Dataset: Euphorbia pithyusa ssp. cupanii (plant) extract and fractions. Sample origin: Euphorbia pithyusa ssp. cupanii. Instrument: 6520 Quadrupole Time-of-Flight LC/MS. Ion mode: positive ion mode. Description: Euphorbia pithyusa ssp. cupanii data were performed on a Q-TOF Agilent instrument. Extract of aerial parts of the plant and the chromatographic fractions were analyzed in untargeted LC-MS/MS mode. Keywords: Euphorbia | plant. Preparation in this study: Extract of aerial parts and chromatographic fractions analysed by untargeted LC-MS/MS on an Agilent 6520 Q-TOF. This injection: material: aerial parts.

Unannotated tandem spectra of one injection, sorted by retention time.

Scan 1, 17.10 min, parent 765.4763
139.0535  26 | 153.0649  53 | 176.1371  62 | 183.1183  26 | 223.1485  52 | 277.1638  87 | 322.1601  38 | 331.2132  26 | 350.2332  32 | 405.2519  74 | 421.2490  50 | 421.2805  28 | 449.2664  24 | 461.2801  64 | 471.3039  32 | 486.3297  36 | 515.3223  50 | 530.3092  51 | 559.3168  47 | 559.3596  80 | 567.3220  34 | 571.3560  45 | 573.3697  100 | 585.3306  28 | 603.3876  23 | 613.4019  88 | 647.4061  50 | 677.4229  30

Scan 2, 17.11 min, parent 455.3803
53.0484  18 | 55.0648  23 | 69.0811  47 | 79.0664  57 | 83.0985  16 | 95.0984  62 | 107.0995  92 | 107.1083  20 | 109.1141  22 | 111.0954  17 | 119.0995  52 | 121.1156  100 | 123.1303  19 | 129.0841  17 | 135.1341  35 | 135.1423  19 | 143.0994  20 | 147.1343  44 | 149.1505  17 | 157.1178  22 | 159.1337  39 | 173.1503  23 | 187.1660  17 | 199.1674  87 | 209.1513  17 | 239.1994  17 | 265.2162  17 | 327.2292  17

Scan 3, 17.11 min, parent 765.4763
138.0449  33 | 153.0701  98 | 188.0947  52 | 195.1198  39 | 198.0703  37 | 207.1177  46 | 221.1359  57 | 263.1442  38 | 295.1750  43 | 309.1920  33 | 331.2199  55 | 347.2116  58 | 352.2117  40 | 377.2533  38 | 385.2274  32 | 387.2413  100 | 418.2527  35 | 447.2576  50 | 447.2730  49 | 447.2986  44 | 451.2986  42 | 471.2979  35 | 475.3014  33 | 487.2906  41 | 501.3106  57 | 555.3232  48 | 559.3189  31 | 611.4204  43

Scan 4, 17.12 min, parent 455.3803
55.0639  24 | 57.0803  24 | 67.0658  24 | 79.0678  22 | 81.0836  54 | 91.0671  34 | 93.0834  30 | 95.0999  100 | 104.0839  39 | 107.0995  26 | 119.1000  55 | 121.1163  47 | 133.1165  24 | 135.0959  52 | 149.1485  26 | 157.1177  62 | 159.1344  24 | 161.1469  34 | 173.1507  63 | 177.1806  42 | 187.1667  37 | 203.2011  23 | 233.1563  34 | 233.1662  18 | 239.1998  54 | 241.1813  28 | 251.2019  44 | 311.2606  17

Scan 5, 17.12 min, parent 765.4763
81.0830  43 | 85.0406  35 | 99.0943  100 | 151.0520  35 | 205.1403  25 | 207.1157  87 | 253.1658  49 | 261.1663  28 | 323.1740  30 | 389.2625  25 | 413.2503  52 | 445.2844  54 | 457.2788  42 | 457.2928  31 | 461.2824  29 | 487.2979  63 | 498.3253  42 | 501.3117  65 | 501.3300  35 | 513.3130  65 | 513.3317  39 | 521.2986  92 | 547.3248  22 | 563.3907  34 | 611.3691  27 | 647.4142  65 | 661.4315  53 | 697.4473  26

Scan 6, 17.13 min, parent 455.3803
57.0436  66 | 79.0669  40 | 81.0827  92 | 81.0912  18 | 81.1000  17 | 83.0973  29 | 93.0829  54 | 93.0937  20 | 95.1012  19 | 105.0843  36 | 119.0997  29 | 121.1169  51 | 121.1257  18 | 131.1013  30 | 135.1324  100 | 135.1427  21 | 145.1165  64 | 147.1311  40 | 149.1474  35 | 163.1632  23 | 173.1492  20 | 175.1668  26 | 187.1649  31 | 191.1591  35 | 224.1783  18 | 225.1815  27 | 267.1981  22 | 269.2438  18

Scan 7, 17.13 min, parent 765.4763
145.0796  71 | 145.0918  35 | 211.0723  84 | 221.1362  44 | 239.1462  47 | 247.1499  42 | 253.1290  45 | 265.1966  60 | 282.1623  62 | 335.1740  35 | 382.2206  51 | 387.2447  39 | 404.2412  56 | 405.2521  47 | 445.2581  43 | 447.2647  80 | 457.2480  71 | 459.2977  88 | 472.2979  60 | 485.3132  47 | 487.3051  64 | 489.3110  60 | 501.3131  100 | 545.3448  66 | 575.3895  46 | 601.4015  97 | 635.3973  38 | 643.3664  41

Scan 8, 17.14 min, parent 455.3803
57.0782  17 | 81.0791  14 | 93.0798  43 | 93.0864  24 | 95.0948  55 | 97.0744  34 | 107.0950  100 | 107.1154  13 | 119.0956  20 | 121.1108  24 | 139.0844  16 | 145.1116  38 | 145.1222  19 | 147.1250  45 | 147.1335  13 | 149.1434  56 | 149.1537  24 | 163.1542  16 | 165.1392  17 | 169.1117  20 | 173.1441  48 | 173.1560  14 | 178.1470  20 | 183.1282  24 | 195.1281  20 | 198.1483  18 | 248.1711  21 | 269.2033  16

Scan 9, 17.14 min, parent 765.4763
69.0792  100 | 198.0607  81 | 209.1275  34 | 277.1567  23 | 287.1713  22 | 323.1554  23 | 331.1991  29 | 339.1550  23 | 417.2350  66 | 445.2648  24 | 461.2550  92 | 461.3031  32 | 491.2733  33 | 501.3021  25 | 503.2684  33 | 533.2878  40 | 533.3080  23 | 533.3640  23 | 543.2689  26 | 559.2942  34 | 575.3292  55 | 575.3524  40 | 593.3336  52 | 597.3831  23 | 621.3325  63 | 627.3479  31 | 645.2795  25 | 647.3789  25

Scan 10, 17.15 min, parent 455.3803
57.0415  57 | 59.0586  35 | 67.0627  32 | 71.0579  29 | 79.0645  14 | 93.0793  100 | 93.0900  21 | 93.0978  15 | 95.0946  37 | 107.0960  33 | 119.0585  29 | 119.0970  26 | 147.1277  97 | 147.1382  26 | 147.1494  15 | 159.1289  22 | 169.1107  46 | 171.1317  14 | 185.1442  25 | 191.1539  18 | 193.1135  39 | 198.1506  14 | 199.1602  32 | 209.1438  23 | 217.1683  14 | 225.1746  44 | 271.2160  28 | 329.2564  21

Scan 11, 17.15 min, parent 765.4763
95.0188  100 | 151.0474  44 | 167.0816  36 | 207.1074  63 | 207.1238  26 | 293.1470  39 | 367.2520  38 | 389.2418  24 | 393.2347  32 | 409.2291  26 | 435.2479  33 | 447.2454  40 | 461.2556  33 | 475.2758  36 | 487.2794  82 | 505.2947  25 | 543.3046  25 | 559.2920  25 | 571.3240  38 | 575.3743  38 | 585.3539  29 | 587.3375  32 | 591.3477  31 | 607.3486  83 | 607.3644  30 | 613.3751  64 | 613.3962  32 | 625.3569  35

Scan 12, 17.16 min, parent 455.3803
58.9970  15 | 69.0803  100 | 93.0836  26 | 95.0989  19 | 97.1139  21 | 105.0848  31 | 109.1143  16 | 119.0997  15 | 121.1156  56 | 125.1111  62 | 125.1212  16 | 127.1274  19 | 133.1171  62 | 135.1325  17 | 142.0936  17 | 145.1191  15 | 159.1344  18 | 161.1499  21 | 163.1307  24 | 171.1313  22 | 183.1370  16 | 189.1819  15 | 195.1349  33 | 195.1471  17 | 197.1503  19 | 251.2020  18 | 255.2375  25 | 295.2610  28

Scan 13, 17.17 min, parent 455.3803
67.0609  38 | 69.0781  72 | 81.0780  45 | 85.0724  62 | 93.0781  73 | 93.0848  35 | 95.0940  54 | 105.0766  59 | 107.0940  100 | 107.1042  30 | 111.0897  27 | 133.0757  36 | 133.1115  26 | 145.1102  22 | 149.1435  24 | 157.1042  24 | 159.1268  60 | 163.1559  35 | 169.1105  56 | 191.1501  36 | 203.1501  44 | 209.1415  23 | 223.1611  36 | 228.1609  22 | 249.1747  49 | 251.1882  26 | 269.1949  41 | 293.2395  27

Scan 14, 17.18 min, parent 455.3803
67.0620  61 | 69.0790  38 | 75.0530  46 | 81.0786  44 | 93.0788  95 | 93.0872  59 | 105.0794  58 | 107.0954  45 | 109.1100  59 | 121.0752  73 | 121.1110  100 | 123.1249  64 | 130.0886  39 | 131.0969  42 | 145.1108  83 | 146.1192  61 | 157.1105  71 | 159.1263  44 | 161.1405  48 | 170.1195  35 | 173.1446  34 | 183.1252  44 | 187.1579  84 | 191.1544  57 | 223.1622  52 | 239.1918  37 | 245.1985  46 | 293.2428  30

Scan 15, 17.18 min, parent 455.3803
75.0547  40 | 79.0660  24 | 79.0718  15 | 93.0828  90 | 93.1007  21 | 95.1024  38 | 99.0926  19 | 105.0825  65 | 107.0994  35 | 109.0810  38 | 109.1149  100 | 109.1232  39 | 121.1167  24 | 125.1107  29 | 125.1185  16 | 131.1023  20 | 133.1163  51 | 145.1162  26 | 147.0975  16 | 155.1047  22 | 159.1322  40 | 173.1503  30 | 185.1519  21 | 187.1647  27 | 191.1588  15 | 199.1670  24 | 237.1824  17 | 253.2201  15

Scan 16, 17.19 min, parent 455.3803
79.0620  15 | 85.0749  17 | 85.1101  14 | 91.0641  45 | 91.0732  22 | 93.0788  60 | 95.0954  100 | 105.0783  30 | 107.0951  61 | 121.1083  77 | 131.0967  21 | 137.1413  37 | 157.1110  27 | 159.0796  40 | 159.0886  20 | 159.1291  78 | 185.1419  18 | 189.1727  18 | 193.1106  28 | 199.1587  32 | 201.1750  16 | 203.1518  38 | 205.1681  32 | 209.1443  15 | 216.1592  36 | 245.1676  34 | 265.2054  31 | 279.2233  28

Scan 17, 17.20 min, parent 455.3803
55.0638  56 | 55.0699  32 | 57.0414  90 | 57.0488  21 | 81.0794  100 | 81.0892  21 | 105.0783  87 | 107.0938  30 | 109.1084  31 | 119.0946  60 | 121.1107  59 | 131.0961  47 | 143.0959  30 | 147.1279  24 | 169.1130  48 | 171.1264  20 | 173.1441  28 | 185.1417  31 | 187.1193  18 | 187.1590  23 | 205.1670  45 | 224.1678  33 | 229.2060  23 | 266.2126  31 | 285.2325  28 | 295.2180  24 | 311.2464  22 | 321.2693  18

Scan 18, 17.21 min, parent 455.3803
57.0448  37 | 69.0801  58 | 83.0984  74 | 83.1088  35 | 85.0781  51 | 95.0984  34 | 97.1160  45 | 107.0990  54 | 109.1158  37 | 119.1001  100 | 129.0823  73 | 131.0999  67 | 133.1142  44 | 137.1491  58 | 137.1593  34 | 141.1069  30 | 145.1177  91 | 169.1204  30 | 173.1472  39 | 175.1642  36 | 183.1301  28 | 205.1783  51 | 209.1505  37 | 239.1988  53 | 241.2167  35 | 250.1873  31 | 251.1994  31 | 257.2133  34

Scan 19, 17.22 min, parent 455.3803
57.0423  43 | 65.0466  97 | 71.0576  74 | 73.0737  76 | 81.0790  96 | 91.0622  53 | 93.0785  72 | 95.0964  60 | 105.0786  37 | 107.0955  96 | 119.0948  98 | 121.1117  97 | 133.1120  100 | 135.1243  44 | 149.1430  96 | 155.0989  33 | 157.1098  38 | 161.1065  31 | 161.1431  72 | 163.1603  42 | 171.1283  89 | 175.1226  42 | 177.1732  76 | 193.1087  30 | 201.1772  89 | 229.2055  38 | 237.1784  55 | 293.2368  40

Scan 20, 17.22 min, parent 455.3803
57.0435  84 | 71.0971  39 | 79.0663  29 | 81.0820  29 | 85.1141  47 | 95.0977  25 | 105.0838  17 | 107.0988  64 | 109.1146  20 | 111.0942  33 | 131.1015  36 | 133.1175  58 | 149.1464  17 | 171.1334  26 | 173.1509  100 | 173.1635  23 | 173.1747  18 | 183.1332  34 | 187.1653  21 | 189.1802  18 | 203.1984  25 | 225.1828  25 | 225.1927  17 | 271.2268  49 | 295.2686  29 | 295.2793  22 | 323.2601  30 | 379.1165  30

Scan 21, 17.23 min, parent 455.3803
57.0419  78 | 67.0635  54 | 81.0793  42 | 81.0852  26 | 95.0956  39 | 105.0799  83 | 107.0957  100 | 107.1035  32 | 109.1113  71 | 119.0957  55 | 121.1125  37 | 131.0953  55 | 159.1276  68 | 159.1377  38 | 173.1420  52 | 175.1605  33 | 183.1274  36 | 197.1450  48 | 199.1629  49 | 210.1553  76 | 211.1620  42 | 231.1864  61 | 231.2272  31 | 257.2088  39 | 267.1899  34 | 291.2257  63 | 325.2687  74 | 413.3465  34

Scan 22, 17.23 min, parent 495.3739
81.0798  95 | 81.0860  46 | 81.1049  7 | 92.0740  15 | 92.0803  14 | 103.9300  20 | 149.0480  17 | 160.2095  6 | 161.8369  33 | 161.8516  17 | 163.1575  17 | 185.8597  15 | 185.8711  6 | 269.1149  24 | 269.1268  19 | 345.1452  15 | 387.7905  5 | 391.2411  30 | 391.2579  20 | 391.2769  6 | 404.7177  14 | 462.0515  10 | 463.3341  100 | 463.3737  6

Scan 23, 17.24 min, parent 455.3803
57.0416  39 | 59.0576  18 | 69.0415  21 | 69.0781  44 | 71.0576  53 | 81.0796  21 | 93.0783  40 | 95.0935  27 | 95.1003  16 | 105.0757  24 | 107.0932  52 | 107.1048  16 | 119.0947  100 | 119.1039  23 | 121.1093  56 | 125.1070  17 | 133.1101  52 | 135.1249  18 | 145.0745  15 | 145.1083  24 | 149.1038  21 | 159.1255  30 | 161.1451  50 | 171.1259  19 | 187.1576  14 | 225.1721  19 | 227.1532  21 | 239.1906  15

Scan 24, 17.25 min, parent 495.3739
145.0018  10 | 199.1575  75 | 199.1668  38 | 199.1834  18 | 199.1959  4 | 245.1187  14 | 245.1429  3 | 265.2024  25 | 265.2195  10 | 346.2728  22 | 393.2851  100 | 393.3021  45 | 393.3206  15 | 393.3394  5 | 393.3548  4 | 442.3928  4 | 463.3196  38 | 463.3417  12 | 464.3262  31 | 464.3431  17 | 464.3610  3

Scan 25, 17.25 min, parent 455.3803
55.0625  71 | 55.0696  33 | 69.0782  87 | 81.0787  53 | 93.0807  100 | 107.0885  61 | 109.1123  69 | 111.0900  50 | 119.0951  57 | 121.1100  82 | 137.1428  39 | 141.0793  62 | 143.0973  41 | 147.0909  61 | 147.1267  65 | 147.1365  32 | 158.1191  75 | 163.1602  34 | 169.1169  58 | 170.1158  35 | 175.1588  39 | 181.1108  80 | 197.1427  38 | 213.1724  40 | 236.1615  49 | 239.1927  45 | 241.2053  36 | 255.2196  44

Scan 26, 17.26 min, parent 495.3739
147.8528  33 | 147.8648  17 | 163.1575  69 | 163.1781  16 | 163.1886  9 | 163.1957  5 | 209.9520  35 | 239.1515  7 | 244.1590  100 | 244.1888  23 | 244.2006  10 | 244.2238  6 | 329.0948  4 | 349.2279  17 | 394.2955  39 | 394.3351  6 | 395.3828  62 | 395.3994  24 | 395.4170  8 | 416.0802  5 | 455.4893  35 | 455.5102  13 | 463.3286  74 | 463.3425  20 | 463.3603  10 | 467.2484  57 | 477.3423  63 | 477.3845  9

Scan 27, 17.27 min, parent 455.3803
51.0305  23 | 55.0614  100 | 59.0575  42 | 67.0618  21 | 69.0798  49 | 81.0788  52 | 95.0945  83 | 121.1085  16 | 133.1097  18 | 135.1247  28 | 135.1330  15 | 141.0811  25 | 147.1259  23 | 147.1356  14 | 159.0915  31 | 171.1237  17 | 173.1412  26 | 173.1547  11 | 183.1285  28 | 183.1454  38 | 199.1551  13 | 213.1691  10 | 224.1649  14 | 239.1873  34 | 251.1872  15 | 255.2240  34 | 255.2425  12 | 317.2310  26

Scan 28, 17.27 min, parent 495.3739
145.1122  39 | 147.1277  68 | 147.1521  14 | 147.1618  5 | 168.0775  100 | 168.1040  21 | 168.1319  7 | 189.1372  58 | 189.1640  13 | 189.1753  4 | 189.1868  5 | 189.1970  4 | 199.1573  51 | 251.1865  44 | 251.2023  20 | 251.2228  4 | 281.0376  16 | 281.0562  6 | 394.4627  32 | 407.2194  13 | 407.2380  4 | 447.2961  70 | 447.3141  43 | 463.3202  86 | 463.3454  27 | 463.3847  3 | 479.0070  13

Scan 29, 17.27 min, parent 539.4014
80.0751  17 | 80.0859  5 | 193.1297  57 | 193.1465  23 | 193.1648  9 | 199.1566  53 | 199.1712  20 | 199.1864  7 | 199.2002  4 | 322.7683  13 | 322.7867  6 | 397.6708  26 | 397.6902  12 | 397.7159  5 | 411.9927  11 | 446.0734  9 | 479.3578  100 | 479.3744  34 | 479.3986  10 | 479.5825  15 | 479.8799  10 | 479.8984  6 | 480.0926  12 | 480.1086  6 | 480.1821  7 | 480.3619  32 | 480.3825  14 | 481.1368  6

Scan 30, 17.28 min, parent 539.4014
80.9612  4 | 80.9680  2 | 83.0984  7 | 83.1064  2 | 127.1263  4 | 149.8588  2 | 170.1220  7 | 170.1313  5 | 170.1466  1 | 220.8563  2 | 245.1422  2 | 347.9891  3 | 348.0085  2 | 397.2533  7 | 397.2660  5 | 397.2937  2 | 397.8847  1 | 479.3800  42 | 479.4097  3 | 479.4310  3 | 479.4999  3 | 479.5174  2 | 480.3461  6 | 480.3676  2 | 536.1832  2 | 539.4015  100
